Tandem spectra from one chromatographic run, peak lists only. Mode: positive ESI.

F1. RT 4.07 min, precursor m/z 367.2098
m/z	intensité
367.204	100
365.184	19
334.189	15
331.193	21
329.165	12
328.184	15
319.150	26
317.199	14
285.135	16
283.701	13
282.133	14
276.124	20
275.148	17
273.145	17
237.084	15
227.112	14
223.078	12
223.031	13
218.041	11
212.114	22
191.127	14
173.129	19
166.081	22
145.101	12
122.103	23
120.081	12
116.075	13
107.071	13

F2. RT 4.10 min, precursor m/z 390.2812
m/z	intensité
390.284	100
383.070	14
364.693	13
355.258	12
353.243	34
307.103	18
306.172	12
295.109	13
283.140	23
280.169	12
276.177	31
273.101	15
268.193	14
243.150	13
228.049	13
209.045	11
204.155	12
198.087	11
196.102	13
187.081	15
178.174	17
171.101	11
165.049	18
155.073	11
145.090	11
131.083	18
124.077	18
104.070	36

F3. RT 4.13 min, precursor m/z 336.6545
m/z	intensité
326.144	17
325.147	100
324.139	44
317.169	8
316.145	12
315.687	8
315.141	7
311.713	7
290.219	8
282.146	7
278.097	7
272.119	11
271.121	8
268.120	6
263.172	6
261.172	7
257.759	7
254.099	7
243.143	6
231.152	6
219.078	6
210.114	9
201.066	9
160.112	7
143.106	6
126.092	21
125.087	13
121.105	10

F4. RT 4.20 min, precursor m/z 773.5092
m/z	intensité
773.514	100
771.358	9
770.363	8
766.926	11
656.400	10
590.633	8
579.020	8
509.093	8
458.259	12
456.273	8
440.136	10
420.237	10
419.217	9
416.080	8
397.210	11
388.660	8
370.108	9
365.221	9
339.201	10
273.075	12
254.149	9
253.156	11
216.134	9
201.120	8
187.104	14
177.055	8
155.085	12
86.098	8

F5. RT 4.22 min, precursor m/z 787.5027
m/z	intensité
787.503	100
785.788	4
785.441	4
783.631	5
765.389	4
683.252	6
641.106	4
635.069	4
593.337	4
529.735	4
529.310	4
514.238	4
511.124	4
485.124	6
474.200	4
470.726	4
343.241	3
331.087	3
286.133	4
274.140	4
267.153	4
231.196	4
187.145	3
187.106	4
184.069	4
177.049	5
172.110	3
137.077	4

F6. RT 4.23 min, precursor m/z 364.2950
m/z	intensité
364.293	100
349.248	6
349.193	6
347.263	9
345.244	7
336.264	6
335.273	10
330.039	8
325.665	8
325.167	8
324.998	9
319.192	8
317.256	12
317.136	7
308.033	9
268.132	7
263.090	7
252.129	6
242.194	7
231.123	7
229.121	6
212.104	10
205.134	6
173.112	6
166.079	6
139.022	6
95.086	6
91.054	6

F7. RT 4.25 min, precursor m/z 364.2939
m/z	intensité
362.317	31
362.231	19
356.663	18
347.291	26
347.263	31
347.177	19
344.209	17
340.260	20
335.266	100
320.277	19
315.687	16
314.658	20
303.681	17
298.104	19
277.143	16
254.192	17
248.035	17
239.092	21
217.101	25
208.112	20
182.133	17
154.130	20
147.074	17
133.062	19
133.013	19
111.079	18
110.071	17
107.085	19

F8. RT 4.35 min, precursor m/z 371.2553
m/z	intensité
371.253	100
369.740	24
369.245	38
363.192	23
353.245	54
353.165	23
351.175	32
347.687	23
323.183	28
317.055	24
305.182	27
303.134	25
301.160	30
293.184	30
269.149	42
198.131	32
193.118	23
188.163	24
184.070	30
176.116	23
171.117	27
169.095	27
144.150	25
139.120	33
118.081	29
107.083	30
88.075	23
81.070	38

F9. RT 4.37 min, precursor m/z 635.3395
m/z	intensité
635.336	100
624.817	17
593.309	28
591.316	51
590.308	17
589.313	57
560.763	16
511.263	24
510.253	32
476.658	17
468.249	20
467.242	32
466.238	60
464.217	38
422.219	15
421.230	16
392.202	16
388.193	23
387.192	97
371.157	22
369.141	15
358.160	19
346.191	22
339.129	32
309.108	14
298.124	17
297.123	28
269.128	32

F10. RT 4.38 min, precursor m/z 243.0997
m/z	intensité
243.098	100
231.034	6
229.111	4
226.043	3
204.137	4
186.055	3
184.104	6
183.031	4
173.020	4
167.072	3
164.995	3
155.081	4
149.058	9
137.054	3
136.081	5
134.065	4
133.063	40
132.053	6
130.087	5
124.040	3
123.044	71
108.054	19
107.048	25
107.017	4
105.067	7

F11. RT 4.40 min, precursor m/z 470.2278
m/z	intensité
468.322	16
458.189	8
437.312	12
424.180	7
407.339	9
392.133	9
388.320	8
387.149	11
364.153	8
347.687	9
346.144	10
345.142	100
339.115	9
317.192	8
310.107	7
304.034	7
303.047	26
285.040	10
260.104	11
254.971	7
213.098	8
198.114	8
180.101	12
173.131	8
162.086	10
161.134	12
159.114	12
156.078	8

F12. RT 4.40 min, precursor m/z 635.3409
m/z	intensité
632.381	20
604.266	21
603.278	41
601.267	28
592.327	21
591.318	20
590.286	21
589.308	71
589.257	22
515.243	32
511.259	44
510.258	28
494.237	24
476.165	21
466.233	65
465.226	27
464.215	38
388.194	38
387.191	100
385.185	20
371.153	21
358.148	48
344.174	31
342.157	21
339.131	45
271.145	29
239.112	19
225.128	19

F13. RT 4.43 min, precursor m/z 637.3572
m/z	intensité
637.356	53
635.341	57
635.240	15
603.294	13
593.319	19
592.321	26
591.312	85
589.296	31
514.283	16
513.283	22
512.273	24
511.263	19
510.250	17
467.226	22
466.234	69
465.216	24
464.216	24
406.209	19
388.193	17
387.188	100
360.164	11
359.159	43
358.155	24
347.194	12
346.189	13
321.123	10
299.138	33
270.134	10

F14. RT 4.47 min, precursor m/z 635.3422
m/z	intensité
635.337	72
633.298	17
633.171	15
600.332	23
592.315	32
591.314	64
590.304	20
589.302	47
513.281	30
512.277	32
511.265	16
479.253	13
467.236	18
466.233	67
464.205	29
388.195	41
387.191	100
359.159	16
358.158	24
346.194	14
340.135	15
333.181	21
300.145	17
299.139	54
298.139	14
271.143	13
229.153	13
147.046	14

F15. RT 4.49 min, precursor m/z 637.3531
m/z	intensité
637.358	25
635.379	18
635.317	28
616.841	13
595.485	10
592.321	12
591.318	43
525.782	11
513.281	19
467.243	14
466.229	79
388.189	34
387.188	100
379.198	11
372.186	10
359.157	26
358.145	18
355.262	20
346.197	16
333.180	23
331.162	15
323.144	11
299.139	32
266.185	14
239.115	11
221.151	10
211.139	15
145.031	11

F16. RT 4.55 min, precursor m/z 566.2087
m/z	intensité
564.362	20
563.363	22
563.315	24
563.255	17
563.214	13
561.206	22
549.339	14
544.217	18
543.194	100
541.077	13
525.182	28
464.235	17
463.224	22
462.146	13
445.221	51
443.200	20
427.212	20
387.124	15
374.193	13
366.158	13
364.192	13
281.002	14
273.105	14
247.068	13
173.125	13
147.115	20
137.059	20
84.079	19

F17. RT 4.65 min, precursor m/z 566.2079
m/z	intensité
563.406	3
563.307	4
545.197	10
544.193	14
543.192	83
526.185	5
525.282	3
525.179	24
464.250	5
463.237	13
447.232	5
446.227	16
445.225	100
433.234	4
431.214	3
429.249	3
429.212	4
428.217	10
427.216	50
425.202	4
411.334	3
410.208	3
409.203	12
375.177	4
371.258	4
357.172	6
339.147	3
217.134	3

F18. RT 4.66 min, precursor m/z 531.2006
m/z	intensité
531.202	100
529.349	10
529.267	10
529.192	6
528.298	17
517.234	8
516.281	9
513.280	12
511.262	9
484.670	8
484.316	9
472.764	8
453.216	6
451.279	11
449.220	9
435.190	6
433.228	11
411.250	30
354.249	7
251.144	6
219.118	7
201.084	6
184.070	7
179.068	6
143.081	10
142.936	41
121.037	9
109.097	9

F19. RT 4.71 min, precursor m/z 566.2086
m/z	intensité
564.371	6
563.372	6
563.331	6
545.181	5
544.193	29
543.190	100
527.175	5
525.178	20
515.241	3
465.249	5
464.240	10
463.234	11
447.240	3
446.226	10
445.226	44
428.218	7
427.213	32
425.205	4
410.211	5
409.199	8
407.186	6
372.258	5
371.256	4
369.716	3
318.113	3
252.076	4
224.998	3
205.102	4

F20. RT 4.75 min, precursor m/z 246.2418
m/z	intensité
246.238	100
235.047	11
234.100	12
233.130	10
227.183	10
220.096	8
209.169	8
207.095	11
203.069	9
201.111	9
189.004	9
177.106	8
174.049	16
150.008	9
149.010	8
142.076	12
124.083	7

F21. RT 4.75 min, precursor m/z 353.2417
m/z	intensité
351.216	100
337.258	27
335.221	30
322.168	36
320.164	27
319.230	43
315.196	43
308.146	25
301.025	26
277.103	24
273.173	27
263.241	27
262.184	28
257.133	26
247.165	27
245.152	35
239.167	29
215.185	31
213.156	26
209.156	33
185.138	34
171.118	51
161.130	43
157.098	28
137.057	27
133.104	35
131.086	41
105.070	37

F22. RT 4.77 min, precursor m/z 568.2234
m/z	intensité
565.282	3
549.203	3
547.208	10
546.212	29
545.209	100
544.196	4
543.188	16
528.203	18
527.197	58
525.180	6
510.194	7
509.186	13
491.180	6
466.256	5
465.249	8
448.246	6
447.238	30
445.223	7
430.236	15
429.230	40
427.212	7
413.262	4
412.220	22
411.218	59
394.214	9
393.210	21
391.197	3
355.267	6

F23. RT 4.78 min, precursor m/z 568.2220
m/z	intensité
547.208	9
546.214	18
545.207	100
543.195	6
529.191	5
528.198	14
527.199	74
509.185	12
491.179	10
465.251	12
448.242	10
447.240	34
446.222	3
445.227	5
430.240	10
429.231	39
427.210	3
415.208	3
413.271	2
413.220	3
412.226	17
411.219	52
409.202	5
394.209	8
393.208	28
355.269	4
322.761	2
311.133	3

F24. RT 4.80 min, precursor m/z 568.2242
m/z	intensité
547.206	8
546.211	22
545.210	100
545.109	3
543.195	7
529.194	3
528.205	12
527.198	68
510.196	2
509.187	11
491.171	4
466.260	4
465.251	5
448.244	6
447.241	28
445.225	3
431.228	2
430.231	8
429.231	32
413.223	2
412.224	15
411.220	40
394.210	5
393.207	19
374.277	3
373.275	3
355.257	4
154.931	2

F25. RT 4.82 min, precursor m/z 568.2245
m/z	intensité
547.214	5
546.213	15
545.209	100
529.200	5
528.197	7
527.198	56
510.191	2
509.186	10
492.179	2
491.176	4
466.256	3
465.252	8
448.244	7
447.244	18
431.237	4
430.233	7
429.229	22
427.204	2
413.230	2
412.220	10
411.219	30
394.221	4
393.208	14
373.277	3

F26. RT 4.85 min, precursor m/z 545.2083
m/z	intensité
545.210	100
543.316	15
528.190	10
527.195	56
526.989	12
524.372	13
507.478	11
465.765	11
450.303	19
447.245	20
430.303	28
429.297	70
429.240	31
427.211	14
411.216	25
394.213	21
393.201	10
374.087	10
373.273	27
359.200	10
356.265	12
355.260	22
340.175	10
265.239	10
227.155	10
184.075	26
158.102	14
145.100	14

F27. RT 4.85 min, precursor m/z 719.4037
m/z	intensité
626.343	3
621.436	6
487.229	3
413.272	3
392.295	5
391.287	10
375.277	3
374.274	18
373.272	91
357.271	3
356.263	19
355.261	100
337.248	7
319.111	3
273.181	3
255.208	2
254.202	5
253.146	5
247.168	4
245.152	4
235.167	3
231.160	9
227.181	6
215.181	3
213.165	4
213.146	3
173.132	2
157.098	3

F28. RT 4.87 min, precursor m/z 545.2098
m/z	intensité
545.209	100
543.158	20
542.370	14
528.195	27
527.193	64
525.340	23
505.326	15
491.168	14
487.716	17
474.326	14
451.323	17
447.238	15
431.314	16
430.290	16
430.232	17
429.294	81
429.232	34
427.197	15
411.281	25
411.218	87
393.212	40
355.259	56
267.047	16
233.184	19
210.951	17
178.053	15
145.099	18
128.076	16

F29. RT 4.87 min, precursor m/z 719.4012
m/z	intensité
717.876	3
717.351	3
621.434	4
619.187	3
528.209	4
392.291	6
391.283	12
375.273	9
374.276	12
373.270	100
356.265	25
355.260	84
337.250	4
309.256	3
305.125	3
293.143	3
247.159	3
245.152	4
231.154	4
230.055	3
215.167	4
213.158	7
212.152	3
199.155	4
167.143	6
145.100	4
127.076	3
93.879	4

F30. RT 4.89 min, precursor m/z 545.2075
m/z	intensité
545.210	87
543.311	11
542.336	13
542.301	19
536.873	11
528.216	13
528.164	13
527.203	61
430.301	25
430.193	11
429.297	100
429.233	40
427.185	14
421.206	13
415.317	15
413.270	12
411.278	12
411.221	44
409.184	18
355.262	30
335.196	10
298.120	11
230.153	13
217.155	12
195.112	11
163.145	11
150.966	14
122.109	12

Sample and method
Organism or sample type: Mus musculus
Instrument: maXis
Preparation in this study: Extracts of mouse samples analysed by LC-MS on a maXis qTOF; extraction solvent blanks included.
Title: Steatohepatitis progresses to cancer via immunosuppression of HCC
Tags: HCC, NAFLD, NASH
Repository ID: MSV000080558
